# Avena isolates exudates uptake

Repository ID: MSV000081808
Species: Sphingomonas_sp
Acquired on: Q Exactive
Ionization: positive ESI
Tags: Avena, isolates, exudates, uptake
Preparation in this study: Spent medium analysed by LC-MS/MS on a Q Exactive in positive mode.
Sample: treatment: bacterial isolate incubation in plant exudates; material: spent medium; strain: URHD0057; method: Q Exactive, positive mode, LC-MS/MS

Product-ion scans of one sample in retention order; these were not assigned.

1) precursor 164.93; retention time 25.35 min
ProductMz  INTENSITY
58.0401  3
61.9297  3
62.9828  16
77.1083  4
82.9731  4
87.9851  4
93.0484  4
119.0199  22
142.0354  47
160.0460  7
164.9308  100

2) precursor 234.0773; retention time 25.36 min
ProductMz  INTENSITY
112.0741  33
128.9542  30
144.9936  100
234.0780  65

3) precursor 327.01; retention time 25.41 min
ProductMz  INTENSITY
98.9851  100
174.9927  49
251.0009  15

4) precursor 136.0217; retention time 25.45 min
ProductMz  INTENSITY
91.0553  4
110.8765  3
136.0221  100

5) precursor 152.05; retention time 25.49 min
ProductMz  INTENSITY
58.0663  15
59.0741  19
69.0270  1
88.1069  5
102.1244  1
134.1120  2
152.0478  100

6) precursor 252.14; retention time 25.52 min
ProductMz  INTENSITY
59.0502  6
62.9827  5
69.0346  7
98.9850  100
104.1077  77
132.1018  5
176.9900  4
199.1914  4

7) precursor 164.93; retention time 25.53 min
ProductMz  INTENSITY
53.0536  3
62.9828  18
119.0193  16
142.0356  45
160.0459  9
164.9309  100

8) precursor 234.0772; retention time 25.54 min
ProductMz  INTENSITY
112.0740  31
128.9542  25
144.9935  100
234.0775  68

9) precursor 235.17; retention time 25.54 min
ProductMz  INTENSITY
52.0671  2
88.0226  3
112.0740  13
128.9540  40
144.9935  40
145.9967  4
146.9894  3
179.1067  4
235.1699  100

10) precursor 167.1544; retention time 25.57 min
ProductMz  INTENSITY
122.0970  8
126.0552  5
149.0236  41
167.1547  100

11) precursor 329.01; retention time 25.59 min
ProductMz  INTENSITY
98.9850  100
174.9927  24
176.9899  11
252.9982  11

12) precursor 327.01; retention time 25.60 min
ProductMz  INTENSITY
98.9850  100
174.9930  45
251.0007  17

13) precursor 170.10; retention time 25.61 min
ProductMz  INTENSITY
72.0454  26
83.0866  4
89.0718  56
170.0970  100

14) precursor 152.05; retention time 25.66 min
ProductMz  INTENSITY
58.0662  13
59.0741  21
88.1068  1
134.1119  2
142.9068  1
152.0477  100

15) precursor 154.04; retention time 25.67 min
ProductMz  INTENSITY
52.9831  15
58.0662  72
59.0740  100
69.0517  15
131.9614  22
149.9713  19

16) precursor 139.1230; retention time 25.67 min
ProductMz  INTENSITY
56.9658  4
82.0241  3
97.0772  3
98.9760  44
111.0926  4
116.9864  47
134.9972  42
139.1234  100

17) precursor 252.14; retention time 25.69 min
ProductMz  INTENSITY
59.0501  7
81.0707  4
96.1151  4
98.9849  100
104.1077  71
132.1021  7
162.9650  6
174.9930  5
181.0601  4

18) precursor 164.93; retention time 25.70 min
ProductMz  INTENSITY
62.9829  8
119.0198  19
142.0355  43
160.0464  6
164.9307  100

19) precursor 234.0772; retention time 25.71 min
ProductMz  INTENSITY
88.0227  6
112.0739  30
128.9541  34
144.9935  100
234.0771  77

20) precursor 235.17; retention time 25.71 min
ProductMz  INTENSITY
57.0710  3
94.0773  2
112.0740  10
113.0768  3
128.9541  42
144.9936  41
146.9886  3
151.9088  3
158.0461  3
179.1068  5
184.9649  2
190.2249  2
235.1700  100

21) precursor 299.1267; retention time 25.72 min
ProductMz  INTENSITY
57.0709  6
103.1159  5
130.9389  51
141.9817  7
146.1015  6
153.0145  9
187.0013  100
243.0644  12
274.7928  6
285.0636  5

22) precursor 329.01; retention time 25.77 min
ProductMz  INTENSITY
98.9849  100
174.9925  27
176.9895  14
252.9990  6

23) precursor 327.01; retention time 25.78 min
ProductMz  INTENSITY
98.9850  100
174.9926  45
251.0011  18

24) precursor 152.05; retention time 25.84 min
ProductMz  INTENSITY
58.0662  17
59.0740  19
88.1065  1
89.0604  2
134.1115  2
152.0477  100

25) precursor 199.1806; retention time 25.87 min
ProductMz  INTENSITY
69.0709  22
74.0974  100
100.0764  30
111.1175  31
199.1814  71

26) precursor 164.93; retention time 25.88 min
ProductMz  INTENSITY
62.9829  15
86.8726  4
89.1203  4
118.9545  4
119.0199  5
137.0301  5
142.0353  43
164.9306  100

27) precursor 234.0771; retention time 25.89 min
ProductMz  INTENSITY
88.0224  5
112.0739  27
128.9540  29
144.9934  100
234.0776  69

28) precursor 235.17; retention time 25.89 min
ProductMz  INTENSITY
51.9391  2
55.9259  2
75.0187  2
112.0741  5
128.9542  41
144.9934  42
145.9964  3
152.9415  2
173.9325  2
175.0502  2
235.1699  100

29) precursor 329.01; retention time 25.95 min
ProductMz  INTENSITY
98.9850  100
174.9926  32
176.9893  20
251.0007  4
252.9972  10

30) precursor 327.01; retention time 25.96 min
ProductMz  INTENSITY
98.9850  100
174.9932  39
251.0005  17

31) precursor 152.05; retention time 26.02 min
ProductMz  INTENSITY
58.0662  15
59.0740  21
88.1067  1
134.1116  1
152.0477  100

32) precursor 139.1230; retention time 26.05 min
ProductMz  INTENSITY
56.9657  4
93.0718  4
96.0450  5
98.9762  37
111.0930  4
116.9867  55
121.0401  4
134.9970  40
139.1234  100

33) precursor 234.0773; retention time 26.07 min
ProductMz  INTENSITY
112.0740  29
128.9543  25
144.9935  100
149.0609  5
234.0777  70

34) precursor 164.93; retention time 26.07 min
ProductMz  INTENSITY
62.9828  13
119.0196  20
126.1613  4
142.0352  36
160.0459  5
164.9307  100

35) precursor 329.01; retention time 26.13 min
ProductMz  INTENSITY
98.9850  100
174.9923  31
176.9899  12
251.0018  4
252.9977  12

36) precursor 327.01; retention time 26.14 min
ProductMz  INTENSITY
98.9850  100
174.9929  53
251.0013  21

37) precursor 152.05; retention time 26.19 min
ProductMz  INTENSITY
58.0663  16
59.0741  18
72.0045  1
88.1066  1
134.0604  1
152.0478  100

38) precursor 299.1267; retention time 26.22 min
ProductMz  INTENSITY
57.0710  7
75.9292  5
130.9393  40
153.0141  7
187.0019  100
243.0645  12
280.8918  5

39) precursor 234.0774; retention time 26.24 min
ProductMz  INTENSITY
112.0740  28
128.9539  31
144.9935  100
149.0603  4
234.0777  62

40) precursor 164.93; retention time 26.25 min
ProductMz  INTENSITY
62.9829  9
70.0873  4
72.0191  4
103.9752  4
119.0196  20
142.0358  39
160.0461  7
164.9310  100

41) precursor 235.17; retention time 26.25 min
ProductMz  INTENSITY
57.0711  2
83.0973  2
112.0740  10
116.0366  2
128.9539  41
144.9936  45
145.9970  3
179.1068  5
212.8357  2
235.1702  100

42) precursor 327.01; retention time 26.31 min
ProductMz  INTENSITY
98.9851  100
174.9928  45
251.0005  14

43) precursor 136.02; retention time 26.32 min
ProductMz  INTENSITY
63.9517  2
73.0657  3
136.0222  100

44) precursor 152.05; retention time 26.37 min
ProductMz  INTENSITY
58.0663  14
59.0741  23
88.1069  1
89.0609  1
152.0478  100

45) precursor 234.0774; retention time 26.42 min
ProductMz  INTENSITY
112.0741  31
128.9539  24
144.9936  100
234.0778  73

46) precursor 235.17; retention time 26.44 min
ProductMz  INTENSITY
112.0739  10
128.9540  36
144.9937  37
146.9894  3
179.1074  3
235.1701  100

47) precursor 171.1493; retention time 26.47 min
ProductMz  INTENSITY
72.0454  27
83.0865  5
89.0719  56
171.1499  100

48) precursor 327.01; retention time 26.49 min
ProductMz  INTENSITY
98.9851  100
174.9927  49
251.0016  23

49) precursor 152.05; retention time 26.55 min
ProductMz  INTENSITY
58.0663  16
59.0741  20
60.0778  1
88.1066  2
93.0704  1
152.0479  100

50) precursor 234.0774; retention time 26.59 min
ProductMz  INTENSITY
112.0742  30
128.9542  34
144.9935  100
234.0777  72

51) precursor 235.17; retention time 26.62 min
ProductMz  INTENSITY
59.0219  2
69.9816  2
82.0978  2
86.1216  2
112.0740  14
128.9540  44
144.9937  36
179.1072  4
235.1699  100

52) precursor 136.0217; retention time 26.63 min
ProductMz  INTENSITY
62.9827  3
94.0824  2
95.0864  3
134.1476  3
136.0221  100

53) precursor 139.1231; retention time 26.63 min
ProductMz  INTENSITY
56.9660  8
70.0448  4
83.0868  4
96.0452  6
98.9762  52
116.9866  49
125.8874  4
134.9971  47
139.1235  100

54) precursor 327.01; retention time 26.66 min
ProductMz  INTENSITY
98.9850  100
174.9929  42
251.0012  11

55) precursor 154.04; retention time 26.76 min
ProductMz  INTENSITY
58.0663  87
59.0741  100
71.9756  17
71.9800  17
74.9567  14
93.0958  18
95.0614  24
149.9720  19

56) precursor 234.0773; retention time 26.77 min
ProductMz  INTENSITY
112.0741  31
128.9544  29
144.9935  100
234.0777  66

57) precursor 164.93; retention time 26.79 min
ProductMz  INTENSITY
52.9755  3
62.9828  15
96.1353  4
119.0198  8
133.9481  4
142.0357  46
164.9309  100

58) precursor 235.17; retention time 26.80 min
ProductMz  INTENSITY
103.9645  2
112.0741  12
128.9541  36
144.9936  39
145.9970  3
146.9900  2
148.8806  2
162.1916  2
235.1698  100

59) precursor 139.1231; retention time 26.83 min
ProductMz  INTENSITY
56.9657  6
83.9974  3
96.0454  4
98.9763  50
116.9866  58
121.0389  3
134.9969  38
139.1235  100

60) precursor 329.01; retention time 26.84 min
ProductMz  INTENSITY
98.9851  100
174.9927  31
176.9897  16
252.9983  11

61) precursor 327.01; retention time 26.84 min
ProductMz  INTENSITY
98.9850  100
174.9927  47
251.0009  14

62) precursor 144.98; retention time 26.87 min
ProductMz  INTENSITY
62.9301  12
86.0609  4
103.9564  4
121.0082  11
121.9669  100
139.0187  25

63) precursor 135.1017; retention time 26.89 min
ProductMz  INTENSITY
71.0085  22
72.0818  100
73.0659  38
107.0859  35
114.0094  25

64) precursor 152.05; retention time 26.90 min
ProductMz  INTENSITY
58.0663  14
59.0741  21
88.1069  1
152.0478  100

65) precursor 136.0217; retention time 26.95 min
ProductMz  INTENSITY
62.9827  3
93.0702  3
97.0301  3
136.0222  100

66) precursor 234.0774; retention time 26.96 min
ProductMz  INTENSITY
112.0743  25
128.9540  30
144.9936  100
234.0779  69

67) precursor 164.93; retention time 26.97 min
ProductMz  INTENSITY
62.9828  23
79.8730  4
94.1010  4
119.0197  20
120.9745  4
142.0354  42
160.0458  8
164.9306  100

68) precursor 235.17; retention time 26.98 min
ProductMz  INTENSITY
112.0744  5
128.9542  50
144.9936  41
146.9894  4
179.1078  3
235.1701  100

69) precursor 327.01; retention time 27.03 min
ProductMz  INTENSITY
98.9851  100
174.9928  47
251.0007  18

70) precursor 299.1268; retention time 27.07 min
ProductMz  INTENSITY
57.0714  5
63.9251  5
89.9383  5
130.9393  44
153.0141  11
172.0963  6
187.0017  100
243.0636  9

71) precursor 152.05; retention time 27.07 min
ProductMz  INTENSITY
58.0663  15
59.0741  21
88.1070  1
89.0606  2
152.0478  100

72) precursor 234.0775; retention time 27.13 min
ProductMz  INTENSITY
112.0739  34
128.9541  33
144.9936  100
234.0779  68

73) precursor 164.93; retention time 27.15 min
ProductMz  INTENSITY
62.9827  16
119.0197  10
137.0298  6
142.0354  42
160.0459  6
164.9308  100

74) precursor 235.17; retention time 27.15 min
ProductMz  INTENSITY
65.8953  2
112.0740  13
128.9541  41
144.9936  35
145.9959  2
146.9892  3
179.1067  4
235.1701  100
